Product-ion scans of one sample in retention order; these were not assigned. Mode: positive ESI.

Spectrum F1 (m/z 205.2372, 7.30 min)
# mass, relative abundance
79.0704, 4
81.0863, 13
83.1020, 2
91.0735, 2
93.0884, 9
94.0930, 3
95.1045, 33
96.1071, 6
97.1219, 5
105.0935, 3
107.1072, 11
109.1240, 35
110.1283, 2
111.1414, 1
119.1111, 2
121.1258, 64
122.1304, 4
123.1422, 14
125.1594, 3
134.1327, 5
135.1441, 21
136.1492, 3
137.1630, 3
147.1450, 2
148.1501, 8
149.1369, 2
149.1623, 30
150.1663, 4
163.1827, 3
203.2197, 2
205.2381, 100

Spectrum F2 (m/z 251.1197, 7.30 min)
# mass, relative abundance
113.0827, 10
127.0328, 17
128.0361, 5
130.1038, 3
133.0951, 3
135.1435, 5
145.0278, 3
145.0481, 10
149.1723, 5
150.0670, 5
163.0604, 33
165.1792, 4
166.1135, 6
167.1098, 4
168.0755, 4
179.1367, 5
180.1176, 4
181.0708, 12
186.0848, 20
189.1659, 4
190.1965, 4
191.0665, 3
191.1254, 3
194.0931, 6
195.1057, 6
195.1383, 4
196.1604, 5
202.0966, 6
204.0963, 16
204.1785, 4
206.1031, 4
214.1367, 3
220.1139, 3
222.1108, 3
249.2048, 6
251.1206, 100

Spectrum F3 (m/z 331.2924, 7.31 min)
# mass, relative abundance
81.0475, 84
81.0855, 4
82.0513, 4
95.1055, 5
107.1068, 8
111.0642, 65
112.0680, 3
119.1098, 3
129.0775, 5
133.1271, 3
147.1466, 4
161.1657, 2
163.1817, 11
169.1176, 8
203.2208, 8
243.2224, 100
244.2259, 16
261.2362, 8
331.2925, 38

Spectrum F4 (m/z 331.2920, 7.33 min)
# mass, relative abundance
81.0477, 80
81.0862, 6
82.0496, 2
95.1044, 6
107.1071, 8
109.1243, 4
111.0643, 56
112.0681, 3
119.1099, 5
121.1256, 6
129.0797, 4
133.1280, 4
135.1436, 5
147.1474, 5
161.1660, 3
163.1804, 11
164.1856, 2
169.1186, 9
203.2213, 10
243.2221, 100
244.2269, 14
261.2366, 11
331.2928, 29

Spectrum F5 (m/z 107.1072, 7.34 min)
# mass, relative abundance
77.0532, 3
79.0697, 37
80.0410, 3
91.0732, 27
95.0698, 2
95.9477, 1
105.0684, 2
105.0911, 8
107.1069, 100

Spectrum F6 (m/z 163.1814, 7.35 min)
# mass, relative abundance
79.0701, 6
81.0862, 31
82.0894, 1
83.1027, 2
91.0722, 1
93.0891, 5
95.1043, 4
107.1072, 56
108.1105, 4
121.1262, 5
135.1440, 3
163.1816, 100

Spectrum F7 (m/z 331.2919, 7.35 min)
# mass, relative abundance
81.0474, 95
81.0863, 7
95.1064, 3
107.1079, 6
109.1219, 3
111.0643, 72
112.0662, 3
119.1090, 3
121.1250, 3
127.0324, 2
129.0779, 4
133.1277, 8
135.1436, 3
145.0442, 3
147.1465, 4
161.1657, 4
163.1816, 9
169.1184, 8
203.2218, 7
243.2219, 100
244.2268, 15
261.2365, 8
331.2930, 41

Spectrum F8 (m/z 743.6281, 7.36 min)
# mass, relative abundance
95.1036, 10
107.1035, 14
121.1279, 10
127.0331, 44
133.1303, 11
147.1454, 14
161.1649, 23
163.1815, 21
189.0925, 19
203.1042, 16
203.2224, 16
229.1334, 84
230.1383, 29
233.1177, 16
259.1458, 10
267.1158, 10
273.1581, 10
291.1676, 17
331.2979, 12
347.2605, 19
347.2784, 20
365.2760, 100
366.2743, 26
370.2439, 11
383.2923, 12
432.3276, 13
433.2761, 11
433.3382, 12
435.3328, 15
436.3328, 16
437.2843, 41
453.3391, 20
567.4794, 11
655.5706, 12
715.5570, 14
716.5585, 10

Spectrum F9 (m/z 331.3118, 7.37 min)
# mass, relative abundance
81.0525, 99
81.0908, 7
82.0569, 5
95.1098, 6
107.1133, 10
111.0708, 71
112.0751, 2
119.1155, 6
127.0409, 5
129.0872, 6
133.1343, 4
135.1529, 3
147.1537, 7
149.1684, 2
161.1765, 2
163.1922, 11
169.1275, 5
203.2308, 5
204.2346, 4
217.0720, 4
243.1116, 2
243.2363, 100
244.2372, 11
261.2519, 12
273.1461, 4
274.1546, 2
329.2554, 2
331.3130, 27

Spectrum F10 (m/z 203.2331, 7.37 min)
# mass, relative abundance
81.0910, 15
91.0784, 1
93.0956, 6
95.1099, 20
96.1166, 1
97.1249, 1
105.0968, 7
107.1135, 11
109.1298, 11
110.1347, 2
111.1448, 1
117.0998, 1
119.1168, 18
120.1192, 1
121.1322, 20
123.1482, 12
133.1357, 24
135.1532, 11
137.1688, 1
145.1385, 1
147.1552, 26
148.1587, 3
149.0985, 2
149.1714, 19
160.0565, 1
160.1677, 2
161.1394, 2
161.1747, 9
162.1791, 2
168.0878, 1
175.1933, 4
177.0951, 1
188.0981, 1
188.2057, 2
192.0873, 1
203.2329, 100

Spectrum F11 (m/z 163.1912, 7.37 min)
# mass, relative abundance
79.0749, 3
81.0914, 25
91.0799, 1
93.0928, 3
95.1106, 3
107.1136, 49
108.1168, 3
121.1329, 2
135.1544, 2
152.0712, 2
163.1916, 100

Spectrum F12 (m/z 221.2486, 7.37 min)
# mass, relative abundance
81.0907, 6
91.0817, 3
93.0959, 4
95.1100, 20
105.0962, 7
107.1134, 12
109.1292, 9
110.1327, 2
111.1077, 3
119.1171, 11
121.1326, 15
122.1364, 3
123.1484, 15
131.1247, 3
133.0844, 2
133.1391, 10
134.1399, 3
135.1546, 19
136.1559, 5
137.1701, 3
147.1550, 21
148.1603, 5
149.1718, 16
159.1572, 3
161.1418, 4
161.1738, 13
162.1766, 2
163.1899, 14
164.1931, 4
173.1781, 2
175.1950, 12
176.1964, 4
177.2084, 3
203.2330, 87
204.2376, 12
221.2479, 100

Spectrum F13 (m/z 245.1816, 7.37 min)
# mass, relative abundance
131.0843, 3
132.0874, 2
143.0863, 1
144.0924, 1
145.1023, 1
147.0833, 1
157.1464, 1
159.0857, 1
160.0938, 1
161.1015, 1
173.1039, 2
173.1369, 1
175.0846, 1
176.0927, 1
177.1021, 3
185.1041, 1
187.0880, 6
188.0921, 2
188.1247, 1
189.1046, 10
190.1076, 4
197.1132, 1
198.1196, 1
199.1252, 1
201.1066, 2
201.1443, 1
202.1096, 2
203.1197, 1
204.1266, 1
213.1101, 1
213.1451, 2
214.1167, 1
215.1269, 1
229.1447, 1
243.1656, 2
245.1821, 100

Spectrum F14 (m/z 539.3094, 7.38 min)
# mass, relative abundance
119.1165, 1
131.0835, 2
145.1044, 2
161.1010, 3
171.1228, 2
175.1218, 2
179.0822, 6
181.1488, 1
187.1972, 2
189.1046, 4
209.1492, 2
225.1111, 2
227.0899, 2
229.1460, 5
241.1089, 2
251.1366, 4
265.1526, 4
267.1331, 42
268.1363, 7
281.1514, 3
283.2093, 2
284.1425, 3
295.1724, 8
296.1759, 2
297.2655, 2
315.2387, 2
321.1924, 8
322.1980, 3
341.2654, 5
377.3152, 2
421.3132, 2
439.3234, 5
457.3409, 2
521.2947, 2
537.3803, 1
539.3101, 100

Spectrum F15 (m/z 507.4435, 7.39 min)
# mass, relative abundance
189.1525, 1
229.2075, 1
251.1964, 2
265.2221, 37
266.2260, 6
266.2955, 1
281.2264, 4
299.2428, 1
504.4729, 2
505.4891, 2
507.4432, 100

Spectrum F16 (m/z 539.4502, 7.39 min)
# mass, relative abundance
95.0993, 9
131.1175, 12
133.1346, 8
145.1384, 14
161.1443, 42
161.1798, 9
165.1555, 10
166.1620, 8
171.1727, 22
173.1898, 9
179.1274, 38
183.1776, 12
189.1518, 48
197.1995, 14
203.1772, 18
205.1557, 9
209.2050, 11
211.2193, 8
229.2064, 26
237.2483, 12
255.2355, 17
263.2787, 14
267.2047, 42
281.2274, 13
283.2820, 22
295.3204, 8
315.3167, 11
319.2669, 11
321.2756, 8
341.3516, 38
342.3567, 9
395.4336, 18
421.4215, 17
439.4395, 40
457.4604, 15
539.4507, 100

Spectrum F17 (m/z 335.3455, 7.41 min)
# mass, relative abundance
79.0759, 3
81.0904, 14
83.1045, 2
93.0948, 11
95.1109, 11
105.0968, 3
107.1136, 4
109.1292, 7
119.1153, 4
121.1322, 3
123.1515, 4
131.1224, 3
133.1364, 3
137.1703, 2
147.1541, 3
149.1742, 5
161.1767, 3
173.1777, 2
187.1600, 2
188.1998, 2
199.2027, 2
219.2241, 2
219.2703, 2
221.2077, 2
235.1895, 2
237.2478, 2
258.1365, 2
261.2895, 4
262.1262, 2
271.1695, 2
275.1950, 2
301.8282, 2
308.1707, 2
311.1550, 2
333.2509, 3
335.3459, 100

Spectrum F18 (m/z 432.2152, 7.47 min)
# mass, relative abundance
85.0659, 11
119.0824, 3
127.0108, 4
131.0875, 5
133.0946, 3
149.1023, 3
158.0581, 4
159.0811, 5
159.1202, 4
166.0484, 14
168.0807, 3
169.1047, 3
177.1268, 5
185.1230, 6
189.0539, 16
190.0564, 4
203.0685, 7
215.0604, 4
215.1411, 3
222.0372, 4
226.1201, 81
227.1245, 10
229.0845, 5
230.0816, 4
241.0470, 3
244.1349, 3
247.1045, 3
269.1752, 9
319.0508, 3
327.1074, 3
332.1426, 3
349.2279, 4
404.6699, 5
429.1494, 4
430.2115, 3
432.2131, 100

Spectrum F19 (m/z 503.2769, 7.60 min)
# mass, relative abundance
159.0414, 1
175.0406, 1
187.0426, 1
189.0545, 5
190.0573, 1
203.0713, 1
205.0484, 1
225.0620, 1
229.0920, 1
243.1039, 1
244.0632, 1
259.0963, 4
259.1702, 1
260.1065, 1
265.0844, 18
266.0860, 1
266.1567, 2
267.0626, 1
281.1197, 1
299.1306, 1
377.1022, 3
378.1039, 1
391.1115, 1
427.2281, 1
429.1959, 1
445.2373, 8
446.2423, 2
459.2047, 1
485.2032, 5
485.2606, 3
486.2032, 1
486.2688, 1
487.2602, 1
501.2083, 1
501.2554, 1
503.2764, 100

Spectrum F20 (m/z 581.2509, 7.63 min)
# mass, relative abundance
189.0543, 4
265.0839, 12
284.0548, 13
285.0568, 2
298.0719, 2
310.0692, 12
311.0733, 2
322.1075, 3
324.0880, 5
325.0910, 4
326.0948, 1
338.1042, 2
339.1106, 11
339.1550, 2
340.1176, 66
341.1218, 10
479.1822, 33
480.1877, 12
481.1868, 2
581.2512, 100

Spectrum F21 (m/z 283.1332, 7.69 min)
# mass, relative abundance
131.0493, 33
153.0791, 3
159.0452, 4
165.0711, 3
167.0881, 4
168.0470, 4
169.0557, 3
172.0498, 3
175.0420, 3
182.0715, 9
185.0568, 4
189.0555, 100
190.0580, 10
198.1044, 3
199.0418, 3
203.0708, 11
209.0604, 6
210.0688, 12
211.0692, 3
225.0916, 9
226.0950, 3
228.0704, 7
232.0655, 3
247.0547, 3
249.0623, 5
257.0158, 3
262.0751, 52
263.0752, 5
271.0323, 3
271.0802, 92
272.0869, 3
274.0684, 4
275.0334, 3
280.0867, 27
281.0929, 4
283.1340, 27

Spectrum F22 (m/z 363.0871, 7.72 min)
# mass, relative abundance
131.0496, 28
132.0533, 3
159.0444, 5
189.0553, 100
190.0585, 12
363.0902, 5

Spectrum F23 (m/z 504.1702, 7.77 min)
# mass, relative abundance
131.0489, 6
159.0442, 3
189.0547, 32
190.0595, 4
203.0704, 11
229.0863, 3
255.1020, 4
262.0756, 13
265.0839, 100
266.0880, 12
269.1166, 2
271.0804, 6
280.0860, 4
283.1345, 8
383.1244, 2
485.1975, 33
486.2010, 7
504.1695, 16

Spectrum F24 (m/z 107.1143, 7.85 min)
# mass, relative abundance
79.0753, 32
80.0767, 1
91.0787, 16
92.0858, 1
95.0747, 2
105.0973, 10
107.1144, 100

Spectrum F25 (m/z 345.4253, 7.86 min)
# mass, relative abundance
81.0745, 76
81.1130, 8
105.1274, 3
107.1430, 7
119.1500, 3
125.1245, 67
133.1732, 4
143.1450, 6
147.1945, 4
183.1961, 6
243.3031, 100
244.3080, 15
261.3237, 7
345.4256, 35

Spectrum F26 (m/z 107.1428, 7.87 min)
# mass, relative abundance
79.0968, 29
91.1029, 15
92.1083, 1
95.0994, 1
105.0988, 1
105.1262, 7
107.1430, 100

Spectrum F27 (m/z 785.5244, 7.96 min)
# mass, relative abundance
95.0865, 19
119.0859, 11
141.0218, 13
159.0338, 29
163.1443, 19
177.0451, 25
183.0410, 12
201.0495, 11
203.0339, 11
203.0677, 24
203.1783, 20
217.0736, 17
245.0794, 20
246.0833, 14
257.0854, 14
279.1090, 12
313.1512, 20
337.2739, 100
338.2786, 18
361.2070, 25
379.2182, 42
380.2174, 19
399.1885, 19
427.1851, 13
428.1923, 12
441.2072, 41
442.2074, 17
445.2683, 13
453.1577, 13
459.2142, 89
460.2204, 35
461.2325, 14
461.2926, 11
463.2989, 16
482.2798, 11
697.2521, 16

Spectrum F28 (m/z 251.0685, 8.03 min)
# mass, relative abundance
81.0689, 15
97.0988, 4
98.9745, 3
111.0395, 4
118.9200, 14
119.0840, 4
120.0419, 4
123.0462, 3
129.0690, 4
129.1137, 4
136.9342, 7
153.0533, 4
154.9409, 8
162.1363, 3
163.0277, 3
164.9648, 4
166.0485, 3
167.0883, 4
168.0312, 4
173.0604, 4
182.0894, 4
195.0678, 10
195.1103, 4
196.0700, 5
201.9880, 4
203.0822, 4
206.0182, 4
209.0411, 3
210.1220, 3
216.0747, 4
219.1070, 5
220.0738, 4
228.9881, 4
233.1274, 3
246.9857, 6
251.0674, 100

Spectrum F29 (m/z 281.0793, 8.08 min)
# mass, relative abundance
118.0201, 19
134.0605, 46
139.9964, 51
159.0437, 16
164.1470, 38
170.9174, 32
173.0589, 39
178.9046, 35
179.0760, 41
180.0785, 31
180.1511, 68
181.0652, 45
183.1045, 43
193.1948, 54
197.0562, 50
199.0419, 77
210.0638, 30
220.1736, 26
221.1896, 34
223.0949, 30
230.1245, 61
233.0483, 45
241.0781, 51
241.2089, 36
243.2393, 31
251.1443, 32
253.0352, 26
258.0766, 100
259.0284, 45
261.0273, 39
262.0763, 46
269.0875, 41
271.0862, 92
277.0680, 43
279.1112, 35
279.1528, 68

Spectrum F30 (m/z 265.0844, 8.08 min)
# mass, relative abundance
81.0693, 30
84.9604, 9
116.0505, 12
123.0783, 8
123.1211, 12
135.0478, 9
141.0219, 27
142.0237, 9
149.1354, 7
159.0303, 63
161.1277, 8
168.0818, 10
169.0468, 8
169.1427, 7
177.0454, 20
179.1448, 11
182.0694, 6
189.0573, 9
190.8141, 8
195.0545, 30
196.0535, 9
200.0126, 7
200.0580, 29
202.9725, 6
217.0140, 8
218.0713, 54
223.0786, 11
225.0701, 12
231.0576, 6
233.1226, 11
242.2850, 14
248.0802, 12
248.1249, 19
250.1266, 7
258.0172, 9
265.0879, 100

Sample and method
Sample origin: Citrus sinensis
Mass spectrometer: maXis 4G
Preparation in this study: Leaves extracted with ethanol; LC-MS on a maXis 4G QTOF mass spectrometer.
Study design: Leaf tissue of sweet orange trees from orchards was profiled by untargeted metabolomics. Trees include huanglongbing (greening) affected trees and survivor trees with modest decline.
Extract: ethanol
Material: leaf
Method: maXis 4G LC-MS
Data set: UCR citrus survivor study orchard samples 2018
